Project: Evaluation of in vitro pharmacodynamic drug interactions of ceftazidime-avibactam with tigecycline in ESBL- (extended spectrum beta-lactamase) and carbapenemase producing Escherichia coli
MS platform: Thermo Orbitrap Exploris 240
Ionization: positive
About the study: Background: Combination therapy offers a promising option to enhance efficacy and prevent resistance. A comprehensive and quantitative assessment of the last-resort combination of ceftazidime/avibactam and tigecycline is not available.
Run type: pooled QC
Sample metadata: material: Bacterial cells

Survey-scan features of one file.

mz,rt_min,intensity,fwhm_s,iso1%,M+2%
584.329,1.94,1.4e6,5,-,-
631.438,1.94,5.8e5,16,-,-
782.537,1.96,2.0e6,11,37,-
487.312,1.96,1.6e6,13,32,-
378.238,1.96,8.9e5,9,-,-
584.365,1.97,4.8e6,8,36,-
227.103,1.97,3.4e6,7,13,-
199.144,1.97,2.6e6,64,-,-
360.213,1.97,1.5e6,111,-,-
510.328,1.97,1.4e6,34,31,-
507.242,1.97,1.1e6,8,-,-
582.312,1.97,1.0e6,9,39,-
473.296,1.97,9.9e5,14,-,-
305.170,1.97,8.0e5,20,-,-
558.349,1.97,7.9e5,11,33,-
521.296,1.97,6.5e5,9,-,-
568.333,1.97,5.7e5,8,-,-
340.186,1.99,4.3e6,16,21,-
471.244,1.99,2.7e6,16,24,-
120.081,1.99,1.6e6,8,-,-
590.329,1.99,8.5e5,13,46,-
519.244,1.99,8.2e5,10,-,-
175.086,1.99,7.1e5,7,-,-
201.160,1.99,6.0e5,7,-,-
70.065,2.00,3.1e6,95,-,-
344.246,2.00,8.5e5,5,-,-
681.417,2.00,8.1e5,10,53,-
503.217,2.00,6.0e5,18,-,-
440.181,2.03,1.4e6,10,27,-
251.141,2.03,7.7e5,20,-,-
226.118,2.03,6.4e5,8,-,-
113.107,2.03,5.5e5,10,-,-
659.469,2.05,4.8e6,13,34,-
586.381,2.05,2.3e6,11,-,-
719.469,2.05,1.2e6,10,49,-
97.076,2.05,9.8e5,5,-,-
314.171,2.05,9.5e5,14,-,-
371.207,2.05,7.3e5,9,-,-
339.166,2.05,7.2e5,22,-,-
231.163,2.05,6.0e5,11,-,-
273.127,2.06,1.2e6,10,-,-
298.176,2.06,9.7e5,9,-,-
216.142,2.06,7.8e5,21,-,-
588.432,2.08,5.1e6,11,38,-
366.236,2.10,3.7e6,10,16,-
293.113,2.10,3.1e6,7,20,-
326.243,2.10,9.1e5,8,-,-
725.456,2.10,8.3e5,7,-,-
86.064,2.10,7.0e5,10,-,-
76.389,2.10,6.4e5,7,-,-
679.437,2.10,6.3e5,12,35,-
594.397,2.11,6.6e6,11,38,8
574.417,2.11,4.4e6,10,36,6
671.469,2.11,4.3e6,14,33,-
709.482,2.11,3.9e6,7,35,10
382.210,2.11,3.5e6,8,14,-
345.251,2.11,2.9e6,8,-,-
86.095,2.11,2.5e6,12,-,-
165.102,2.11,1.8e6,8,11,-
707.467,2.11,1.5e6,8,31,-
606.387,2.11,7.6e5,9,44,-
675.464,2.11,6.5e5,9,46,-
585.433,2.11,6.4e5,7,-,-
572.401,2.13,6.6e6,12,38,-
185.165,2.13,3.2e6,10,11,-
231.162,2.13,9.5e5,6,-,-
247.111,2.13,8.7e5,10,-,-
346.143,2.13,8.3e5,17,-,-
443.250,2.13,7.8e5,9,-,-
608.400,2.13,5.7e5,11,31,-
352.132,2.13,5.5e5,9,-,-
212.103,2.14,1.3e6,7,-,-
228.417,2.14,8.2e5,34,-,-
337.195,2.14,7.5e5,38,-,-
269.186,2.14,5.7e5,14,-,-
344.341,2.14,5.4e5,10,-,-
277.122,2.16,1.5e6,9,-,-
170.081,2.16,1.4e6,10,-,-
622.416,2.16,1.3e6,18,44,-
135.091,2.16,1.1e6,7,-,-
470.297,2.16,9.8e5,43,-,-
392.181,2.17,3.4e6,11,19,-
344.243,2.17,3.2e6,12,-,-
120.081,2.17,2.1e6,11,-,-
419.181,2.17,1.6e6,8,25,-
364.220,2.17,1.6e6,13,23,-
123.091,2.17,8.6e5,11,-,-
342.221,2.17,7.7e5,9,-,-
461.242,2.17,5.8e5,17,-,-
342.252,2.19,1.9e6,7,-,-
380.194,2.19,1.0e6,14,-,-
279.134,2.19,9.5e5,18,-,-
705.451,2.19,6.8e5,8,-,-
70.064,2.20,2.6e6,13,-,-
231.162,2.20,1.2e6,7,-,-
231.176,2.20,1.0e6,13,-,-
203.139,2.20,5.6e5,32,-,-
72.081,2.22,3.5e6,45,-,-
343.236,2.22,2.7e6,10,-,-
102.102,2.22,1.4e6,5,-,-
130.050,2.22,1.2e6,136,-,-
456.234,2.22,1.1e6,11,21,-
369.213,2.22,8.5e5,14,-,-
85.560,2.22,5.8e5,7,-,-
289.154,2.24,4.1e6,8,20,-
657.454,2.24,3.2e6,24,36,-
211.144,2.24,2.1e6,26,-,-
592.381,2.24,1.5e6,11,33,-
306.144,2.24,1.4e6,13,22,-
183.149,2.24,1.4e6,10,-,-
712.411,2.24,7.6e5,8,34,-
229.147,2.24,5.9e5,9,-,-
347.160,2.24,5.7e5,8,-,-
584.307,2.24,5.4e5,4,-,-
669.453,2.25,3.2e6,13,49,-
408.249,2.25,2.2e6,10,28,-
570.385,2.25,1.5e6,8,26,-
219.080,2.25,1.4e6,7,-,-
231.162,2.25,1.3e6,23,-,-
649.343,2.25,1.2e6,8,46,-
251.141,2.25,1.2e6,12,-,-
280.167,2.25,8.8e5,7,-,-
120.078,2.25,7.4e5,9,-,-
303.170,2.25,6.1e5,7,-,-
271.165,2.27,1.4e6,10,-,-
215.102,2.27,1.0e6,14,-,-
374.228,2.27,9.2e5,58,-,-
780.521,2.27,7.7e5,11,50,-
171.076,2.27,7.3e5,9,-,-
557.332,2.27,5.9e5,6,-,-
120.081,2.28,3.2e6,8,8,-
251.141,2.28,1.2e6,33,-,-
231.177,2.28,9.4e5,24,-,-
231.164,2.28,8.3e5,7,-,-
224.092,2.28,5.9e5,6,-,-
594.384,2.28,5.6e5,8,-,-
523.348,2.28,5.4e5,6,-,-
372.184,2.30,1.6e6,21,17,-
482.297,2.30,1.4e6,11,23,-
601.343,2.30,1.2e6,18,-,-
410.171,2.30,1.1e6,8,18,-
289.139,2.30,8.5e5,13,-,-
229.148,2.30,7.0e5,14,-,-
768.521,2.31,9.3e5,7,50,-
300.155,2.33,1.8e6,14,20,-
377.145,2.33,1.1e6,7,-,-
259.129,2.34,5.9e5,9,-,-
539.286,2.34,5.6e5,12,-,-
514.323,2.36,1.9e6,24,30,-
374.171,2.36,5.7e5,15,-,-
74.060,2.36,5.6e5,20,-,-
139.050,2.37,2.9e6,7,-,-
449.273,2.37,1.1e6,9,-,-
677.434,2.37,8.7e5,8,37,-
553.229,2.37,6.4e5,9,-,-
505.301,2.39,6.5e6,12,29,5
277.118,2.39,2.9e6,11,21,-
754.506,2.39,1.7e6,10,34,-
87.100,2.39,1.0e6,5,-,-
698.395,2.39,9.4e5,12,44,-
378.238,2.39,9.2e5,10,-,-
356.265,2.39,7.6e5,9,-,-
355.176,2.39,6.5e5,7,-,-
327.191,2.39,5.4e5,20,-,-
337.223,2.41,8.4e5,21,-,-
99.092,2.42,4.9e6,6,-,-
245.177,2.42,3.3e6,7,-,-
245.173,2.42,1.3e6,8,-,-
303.191,2.42,1.1e6,9,-,-
599.328,2.42,7.2e5,18,-,-
550.287,2.44,2.4e6,5,23,-
306.108,2.44,2.0e6,7,-,-
288.098,2.44,1.8e6,5,-,-
245.239,2.44,1.0e6,20,-,-
521.296,2.44,9.6e5,8,34,-
604.333,2.44,8.4e5,9,40,-
268.104,2.44,8.4e5,7,-,-
618.349,2.44,8.0e5,9,33,-
231.180,2.44,6.3e5,12,-,-
246.183,2.45,4.0e6,18,-,-
572.401,2.45,3.3e6,12,32,-
657.396,2.45,1.5e6,20,-,-
61.297,2.45,1.2e6,19,-,-
576.396,2.45,7.9e5,20,-,-
525.375,2.45,7.1e5,7,-,-
505.229,2.45,6.6e5,24,35,-
153.102,2.45,6.6e5,16,-,-
659.432,2.45,6.1e5,34,54,-
615.359,2.47,4.5e6,11,37,11
376.223,2.47,2.7e6,12,32,-
560.401,2.47,2.0e6,25,34,-
489.364,2.47,1.9e6,8,31,-
544.333,2.47,1.4e6,14,-,-
537.375,2.47,9.5e5,6,29,-
209.128,2.47,9.1e5,17,-,-
229.147,2.47,7.3e5,21,-,-
621.323,2.47,7.1e5,19,47,-
231.158,2.47,6.7e5,10,-,-
562.380,2.47,6.4e5,21,-,-
305.149,2.48,1.5e6,6,-,-
